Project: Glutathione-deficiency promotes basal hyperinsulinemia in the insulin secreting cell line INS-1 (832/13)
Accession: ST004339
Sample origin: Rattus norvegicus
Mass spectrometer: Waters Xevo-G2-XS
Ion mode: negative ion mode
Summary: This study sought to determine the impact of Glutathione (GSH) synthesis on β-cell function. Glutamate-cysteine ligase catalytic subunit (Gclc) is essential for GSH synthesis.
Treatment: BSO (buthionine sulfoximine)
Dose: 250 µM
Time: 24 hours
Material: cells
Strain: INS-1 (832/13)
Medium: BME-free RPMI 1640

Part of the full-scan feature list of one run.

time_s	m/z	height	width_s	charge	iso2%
453	276.072	6.4e3	2	-	-
453	686.105	5.3e3	4	-	-
453	243.061	2.3e4	2	-	-
453	438.019	1.1e4	2	1	-
453	405.118	1.1e4	2	1	-
453	601.292	8.7e3	2	1	-
453	423.125	6.2e3	2	-	-
453	270.103	5.4e3	2	-	-
453	244.048	1.2e4	3	-	-
454	302.065	7.7e4	4	1	-
454	424.137	9.8e3	4	1	-
454	173.007	8.1e4	10	1	-
454	751.327	7.5e3	3	2	-
454	318.093	6.7e3	7	-	-
456	229.044	1.1e4	4	-	-
456	286.068	4.8e4	3	-	-
456	304.078	4.1e4	3	1	-
456	406.990	1.2e4	3	-	-
456	337.039	9.2e3	6	-	-
456	191.270	4.7e4	11	-	-
456	248.970	9.5e3	5	-	-
456	247.055	6.2e3	3	-	-
457	193.024	1.8e4	12	1	-
457	130.997	5.9e3	10	-	-
457	87.007	5.6e3	12	-	-
457	129.018	1.4e4	12	-	-
457	294.992	3.0e4	10	1	-
457	296.982	1.0e4	8	-	-
458	665.291	8.1e3	3	2	-
458	441.032	2.1e4	3	1	5
458	152.985	1.3e4	3	-	-
458	372.969	7.0e3	9	1	-
458	323.028	5.8e3	8	-	-
458	196.975	8.1e4	2	1	5
458	403.361	3.4e4	3	-	-
458	308.977	8.1e3	4	-	-
459	384.984	2.4e4	3	-	-
459	218.945	1.6e4	6	-	-
459	518.982	1.2e4	4	1	-
459	424.975	8.9e3	3	-	-
459	480.972	1.6e4	3	1	11
459	586.098	5.4e3	6	1	-
460	667.572	7.9e3	3	2	-
460	620.053	3.0e4	3	1	5
460	667.822	1.2e4	2	2	-
460	707.822	6.6e3	4	2	-
461	255.232	7.7e3	19	-	-
462	1008.481	1.9e4	2	2	-
462	1009.483	9.9e3	3	1	-
462	340.021	9.8e3	3	1	-
462	259.024	6.2e3	2	-	-
462	913.912	1.6e4	2	2	-
462	762.361	6.5e3	3	1	-
463	296.869	6.1e3	9	-	-
463	640.138	7.3e4	2	1	8
463	236.901	1.1e4	9	1	-
463	294.879	5.6e3	6	-	-
463	417.014	5.4e3	2	-	-
463	604.067	2.4e4	2	1	-
463	234.914	2.2e4	7	-	-
463	489.990	1.9e4	5	-	-
463	401.013	1.4e4	5	1	-
463	491.093	5.6e3	3	-	-
463	625.218	1.8e4	2	1	8
463	483.125	7.9e3	3	1	-
464	563.121	3.9e4	2	1	13
464	527.116	1.8e4	3	1	13
464	571.105	1.3e4	2	-	-
464	1023.983	5.8e3	2	2	-
464	738.243	1.4e4	2	1	13
464	714.669	1.4e4	2	3	-
464	611.204	1.1e4	2	1	-
464	294.082	5.3e4	5	-	-
464	463.175	5.6e3	3	-	-
465	425.287	1.4e4	1	-	-
465	480.084	1.1e4	1	1	-
465	304.062	9.3e3	2	-	-
465	699.232	9.0e3	2	1	-
465	494.160	8.0e3	2	-	-
465	260.023	7.3e3	2	-	-
465	447.060	5.8e3	2	-	-
465	606.072	2.7e4	13	-	-
465	415.989	1.4e4	3	-	-
465	403.196	7.4e3	2	-	-
466	1123.036	4.6e4	2	2	-
466	339.992	1.8e4	1	-	-
466	748.350	1.3e4	2	3	-
466	306.999	9.3e3	3	-	-
466	339.174	9.1e3	1	-	-
466	383.928	2.1e4	3	-	-
466	382.943	1.8e4	3	-	-
466	292.946	1.3e4	3	-	-
466	328.922	1.2e4	3	-	-
466	148.963	9.5e3	3	-	-
466	381.985	7.9e3	3	-	-
466	481.203	7.4e3	2	-	-
466	454.976	7.3e3	3	-	-
466	1056.937	5.8e3	4	-	-
466	399.924	5.6e3	3	-	-
466	547.943	5.2e4	4	1	12
